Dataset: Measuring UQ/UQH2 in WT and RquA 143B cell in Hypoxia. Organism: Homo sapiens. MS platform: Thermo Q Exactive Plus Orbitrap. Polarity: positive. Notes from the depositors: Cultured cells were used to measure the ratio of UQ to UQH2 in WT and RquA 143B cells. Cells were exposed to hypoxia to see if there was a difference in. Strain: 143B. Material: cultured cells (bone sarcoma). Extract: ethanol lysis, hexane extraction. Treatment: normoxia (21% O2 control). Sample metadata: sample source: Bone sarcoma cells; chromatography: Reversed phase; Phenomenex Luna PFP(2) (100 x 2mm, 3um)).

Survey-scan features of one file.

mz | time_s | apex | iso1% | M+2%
630.543 | 100 | 3.3e4 | - | -
829.701 | 101 | 3.2e4 | - | -
647.458 | 101 | 1.4e5 | 48 | 9
680.486 | 101 | 7.5e4 | 59 | -
751.551 | 102 | 5.3e4 | - | -
868.685 | 102 | 4.1e4 | - | -
803.639 | 103 | 4.3e4 | - | -
636.466 | 103 | 3.4e4 | - | -
731.576 | 103 | 1.0e5 | - | -
889.572 | 103 | 4.1e4 | - | -
751.530 | 105 | 5.4e4 | - | -
704.546 | 105 | 1.3e5 | - | -
629.546 | 105 | 1.3e5 | - | -
858.614 | 105 | 3.7e4 | - | -
760.468 | 105 | 4.7e4 | - | -
625.517 | 106 | 4.3e4 | - | -
852.667 | 106 | 3.5e4 | - | -
722.913 | 106 | 3.1e4 | 39 | -
601.518 | 106 | 4.4e4 | - | -
861.623 | 106 | 3.9e4 | - | -
858.604 | 107 | 3.8e4 | - | -
733.586 | 107 | 9.2e4 | - | -
683.568 | 107 | 4.4e4 | - | -
863.637 | 107 | 1.2e5 | - | -
700.576 | 107 | 1.1e5 | - | -
844.610 | 107 | 6.8e4 | - | -
604.327 | 107 | 5.2e4 | - | -
733.573 | 107 | 9.6e4 | - | -
845.615 | 108 | 3.8e4 | - | -
704.545 | 108 | 1.3e5 | - | -
682.564 | 108 | 1.0e5 | - | -
701.580 | 108 | 5.9e4 | - | -
751.551 | 108 | 4.3e4 | - | -
846.644 | 108 | 4.2e4 | - | -
604.825 | 108 | 3.7e4 | 57 | -
829.721 | 108 | 4.1e4 | - | -
861.625 | 108 | 4.0e4 | - | -
889.568 | 108 | 4.5e4 | - | -
604.526 | 108 | 8.0e4 | - | -
631.639 | 108 | 3.8e4 | - | -
804.572 | 108 | 3.0e4 | - | -
606.541 | 108 | 4.4e4 | - | -
865.659 | 109 | 4.9e4 | - | -
878.559 | 109 | 3.1e4 | - | -
631.623 | 109 | 4.0e4 | - | -
858.543 | 109 | 3.9e4 | 56 | -
647.519 | 110 | 5.3e4 | - | -
751.530 | 110 | 4.7e4 | - | -
631.638 | 111 | 4.6e4 | - | -
733.572 | 111 | 9.5e4 | - | -
704.550 | 111 | 1.3e5 | - | -
844.625 | 111 | 3.0e4 | - | -
840.657 | 111 | 1.1e5 | - | -
851.682 | 111 | 4.1e4 | - | -
852.668 | 111 | 3.6e4 | - | -
765.563 | 112 | 4.5e4 | - | -
741.555 | 112 | 4.5e4 | - | -
889.565 | 113 | 3.3e4 | - | -
664.455 | 113 | 4.4e4 | - | -
631.623 | 113 | 3.8e4 | - | -
616.633 | 113 | 3.2e4 | - | -
765.585 | 113 | 4.2e4 | - | -
852.670 | 113 | 3.3e4 | - | -
860.633 | 114 | 1.2e5 | 50 | -
731.572 | 114 | 9.9e4 | - | -
804.572 | 114 | 4.3e4 | 65 | -
889.563 | 114 | 3.7e4 | - | -
858.589 | 114 | 3.1e4 | - | -
731.561 | 114 | 9.5e4 | - | -
631.637 | 114 | 4.9e4 | - | -
888.552 | 114 | 3.4e4 | - | -
830.576 | 114 | 3.3e4 | - | -
852.684 | 115 | 3.3e4 | - | -
751.550 | 115 | 4.3e4 | - | -
882.601 | 115 | 4.0e4 | - | -
750.648 | 116 | 1.5e5 | - | -
601.520 | 116 | 3.7e4 | - | -
868.680 | 116 | 4.3e4 | 59 | -
647.515 | 116 | 3.1e4 | - | -
645.545 | 117 | 3.4e4 | - | -
664.533 | 117 | 3.6e4 | - | -
750.529 | 117 | 4.7e4 | - | -
829.724 | 117 | 3.3e4 | - | -
724.521 | 118 | 4.1e4 | - | -
852.680 | 118 | 3.1e4 | - | -
860.496 | 118 | 3.1e4 | - | -
846.523 | 118 | 3.1e4 | 54 | -
765.573 | 118 | 4.7e4 | - | -
852.667 | 118 | 3.5e4 | - | -
828.699 | 118 | 3.2e4 | - | -
630.631 | 118 | 1.1e5 | - | -
741.562 | 118 | 3.7e4 | - | -
804.562 | 119 | 3.9e4 | - | -
858.592 | 119 | 3.9e4 | - | -
829.716 | 119 | 3.4e4 | - | -
760.360 | 119 | 4.3e4 | - | -
874.569 | 119 | 3.1e4 | - | -
828.544 | 120 | 3.3e4 | - | -
750.528 | 120 | 4.4e4 | - | -
868.692 | 120 | 3.5e4 | - | -
